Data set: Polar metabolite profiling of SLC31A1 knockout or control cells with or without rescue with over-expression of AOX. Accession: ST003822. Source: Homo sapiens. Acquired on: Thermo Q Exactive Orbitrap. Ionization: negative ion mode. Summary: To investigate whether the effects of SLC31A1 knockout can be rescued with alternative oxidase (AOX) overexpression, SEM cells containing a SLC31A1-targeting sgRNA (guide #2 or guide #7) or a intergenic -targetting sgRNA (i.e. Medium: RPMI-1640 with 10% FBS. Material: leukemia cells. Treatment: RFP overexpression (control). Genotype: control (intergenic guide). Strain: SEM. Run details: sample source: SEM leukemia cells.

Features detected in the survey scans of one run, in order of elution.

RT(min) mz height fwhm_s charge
2.22 178.984 3.2e5 9 -
2.22 129.031 8.3e4 24 -
2.22 141.092 7.6e4 20 -
2.24 668.970 8.1e4 9 -
2.25 126.996 8.1e5 9 -
2.25 182.046 4.1e5 11 -
2.25 201.973 3.8e5 12 -
2.25 148.988 2.9e5 11 -
2.25 149.000 2.7e5 14 -
2.25 503.982 2.1e5 7 1
2.25 745.562 1.2e5 33 -
2.25 151.001 1.1e5 14 -
2.25 166.015 1.1e5 32 -
2.25 200.979 1.1e5 8 -
2.25 199.010 1.0e5 9 -
2.25 120.994 8.3e4 8 -
2.27 199.976 1.2e6 11 -
2.27 125.988 1.2e6 11 -
2.27 129.056 8.1e5 12 -
2.27 156.989 4.4e5 9 -
2.27 197.013 3.5e5 11 -
2.27 127.985 3.2e5 11 -
2.27 179.000 3.0e5 11 -
2.27 141.983 2.9e5 11 -
2.27 128.993 2.4e5 11 -
2.27 123.010 1.8e5 8 -
2.27 236.003 1.7e5 9 -
2.27 277.029 1.3e5 8 -
2.27 158.986 1.2e5 14 -
2.27 130.017 1.1e5 14 -
2.27 185.119 1.1e5 38 -
2.27 297.048 8.3e4 24 -
2.27 127.999 7.8e4 6 -
2.27 443.039 7.2e4 8 -
2.30 461.042 1.2e6 9 1
2.30 115.076 1.2e6 11 -
2.30 661.058 4.8e5 8 1
2.30 151.051 4.1e5 11 -
2.30 137.025 2.2e5 24 -
2.30 259.034 1.5e5 8 -
2.30 137.063 1.4e5 6 -
2.30 177.031 1.3e5 21 -
2.30 137.061 1.2e5 9 -
2.30 183.103 1.0e5 30 -
2.30 526.166 7.1e4 9 -
2.32 475.111 2.7e5 6 -
2.32 497.093 1.1e5 8 -
2.32 149.036 1.0e6 11 1
2.32 136.054 3.3e5 11 -
2.32 133.041 3.1e5 9 -
2.32 107.062 2.6e5 9 -
2.32 178.929 1.8e5 15 -
2.32 483.024 1.7e5 17 -
2.32 173.119 1.1e5 30 -
2.32 96.009 8.7e4 57 -
2.32 95.025 8.1e4 6 -
2.32 341.100 7.2e4 9 -
2.35 123.010 1.6e5 6 -
2.35 257.982 1.5e5 3 -
2.35 122.025 1.5e5 87 -
2.35 135.098 1.2e5 11 -
2.35 768.558 9.7e4 8 -
2.35 347.018 7.9e4 11 -
2.35 187.098 7.4e4 21 -
2.37 179.000 3.5e5 8 -
2.37 149.000 3.0e5 8 -
2.37 93.035 2.1e5 30 -
2.37 149.042 1.6e5 24 -
2.37 169.087 1.2e5 27 -
2.37 121.998 8.4e4 6 -
2.39 381.981 1.3e5 12 -
2.40 131.072 8.6e4 11 -
2.40 794.561 7.4e4 8 -
2.42 150.998 1.1e5 21 -
2.42 185.112 1.1e5 78 -
2.42 146.025 1.1e5 66 -
2.45 178.984 4.2e5 18 -
2.45 147.057 4.0e5 29 -
2.45 89.027 9.8e4 20 -
2.45 129.031 7.6e4 12 -
2.47 261.937 6.1e5 11 -
2.47 179.989 3.9e5 63 -
2.47 151.998 2.7e5 66 -
2.47 123.011 1.9e5 8 -
2.47 148.945 1.8e5 14 -
2.47 192.067 1.8e5 17 -
2.47 222.971 1.2e5 32 -
2.47 136.041 1.1e5 65 -
2.47 116.014 1.0e5 29 -
2.47 147.067 9.8e4 14 -
2.47 194.005 8.5e4 12 -
2.50 126.012 6.7e5 14 -
2.50 113.024 4.7e5 51 -
2.50 120.995 1.1e5 6 -
2.50 137.941 8.3e4 14 -
2.50 198.955 7.7e4 6 -
2.52 91.022 5.7e5 125 -
2.52 128.009 2.2e5 15 -
2.52 173.002 1.3e5 12 -
2.55 149.000 3.8e5 24 -
2.55 148.988 3.6e5 9 -
2.55 209.009 2.2e5 11 -
2.55 310.003 1.1e5 11 -
2.55 100.986 7.1e4 18 -
2.55 199.098 7.0e4 6 -
2.55 137.062 6.9e4 9 -
2.57 151.994 2.0e5 44 -
2.57 192.013 1.3e5 24 -
2.57 121.999 1.1e5 14 -
2.57 194.007 8.7e4 8 -
2.57 196.007 7.8e4 15 -
2.57 193.062 7.4e4 18 -
2.60 83.014 6.5e5 35 -
2.60 178.986 4.2e5 6 -
2.60 180.996 2.6e5 56 -
2.60 149.042 2.0e5 12 -
2.60 178.978 1.2e5 6 -
2.60 153.067 1.0e5 15 -
2.60 446.939 9.4e4 20 -
2.60 348.979 8.8e4 20 -
2.60 768.560 7.9e4 8 -
2.60 145.051 7.7e4 23 -
2.60 211.025 7.4e4 11 -
2.60 212.003 6.9e4 14 -
2.62 220.019 1.3e6 70 -
2.62 165.997 2.8e5 68 -
2.62 135.002 2.2e5 63 -
2.62 365.065 1.1e5 11 -
2.62 173.018 1.1e5 44 -
2.62 163.052 1.1e5 32 -
2.62 173.119 7.5e4 20 -
2.65 136.994 1.0e6 81 -
2.65 224.978 6.8e5 53 -
2.65 122.995 6.7e5 57 -
2.65 364.062 5.9e5 22 -
2.65 468.954 5.4e5 31 1
2.65 148.988 3.1e5 9 -
2.65 194.006 9.3e4 9 -
2.65 297.026 7.8e4 14 -
2.65 247.073 7.7e4 11 -
2.65 500.921 7.2e4 35 -
2.65 90.035 7.1e4 17 -
2.67 148.999 3.0e5 15 -
2.67 144.030 2.5e5 21 -
2.67 339.030 2.2e5 15 -
2.67 407.002 2.1e5 27 1
2.67 151.001 1.9e5 8 -
2.67 190.055 1.8e5 18 -
2.67 150.998 1.3e5 30 -
2.67 223.980 1.2e5 35 -
2.67 132.930 1.1e5 18 -
2.67 157.051 9.8e4 21 -
2.67 176.029 8.5e4 17 -
2.67 137.941 8.4e4 15 -
2.67 219.969 6.9e4 11 -
2.70 178.928 2.1e5 23 -
2.70 148.946 1.7e5 9 -
2.70 84.009 1.5e5 36 -
2.70 194.989 7.6e4 11 -
2.72 149.994 3.7e5 68 -
2.72 123.011 2.0e5 8 -
2.72 112.988 1.1e5 17 -
2.72 563.021 1.0e5 15 1
2.72 122.033 8.4e4 18 -
2.72 440.956 8.3e4 33 -
2.72 370.974 8.2e4 9 -
2.75 353.050 4.3e5 12 1
2.75 179.992 4.2e5 69 -
2.75 165.993 3.0e5 68 -
2.75 130.931 2.4e5 30 -
2.75 533.993 2.0e5 13 1
2.75 131.072 9.0e4 12 -
2.75 147.987 9.0e4 8 -
2.75 196.007 8.4e4 14 -
2.75 248.080 7.3e4 11 -
2.75 262.974 7.0e4 14 -
2.78 121.030 9.6e5 14 -
2.78 100.040 5.5e5 14 -
2.78 101.061 4.6e5 26 -
2.78 257.982 2.4e5 3 -
2.78 138.002 2.1e5 47 -
2.78 397.948 1.9e5 20 -
2.78 98.025 1.6e5 56 -
2.78 209.003 1.3e5 21 -
2.78 415.008 1.1e5 20 -
2.78 159.066 7.0e4 8 -
2.80 490.882 3.9e5 35 1
2.80 116.035 1.6e5 26 -
2.80 381.013 1.2e5 11 -
2.80 253.047 8.1e4 9 1
2.80 399.058 8.0e4 14 -
2.80 71.890 7.1e4 14 -
2.83 141.020 8.9e4 9 -
2.83 166.015 8.6e4 14 -
2.83 128.993 8.0e4 8 -
2.83 121.998 7.9e4 6 -
2.83 181.062 7.4e4 8 -
2.83 178.051 7.0e4 9 -
2.83 131.035 7.0e4 18 -
2.85 85.004 8.5e4 12 -
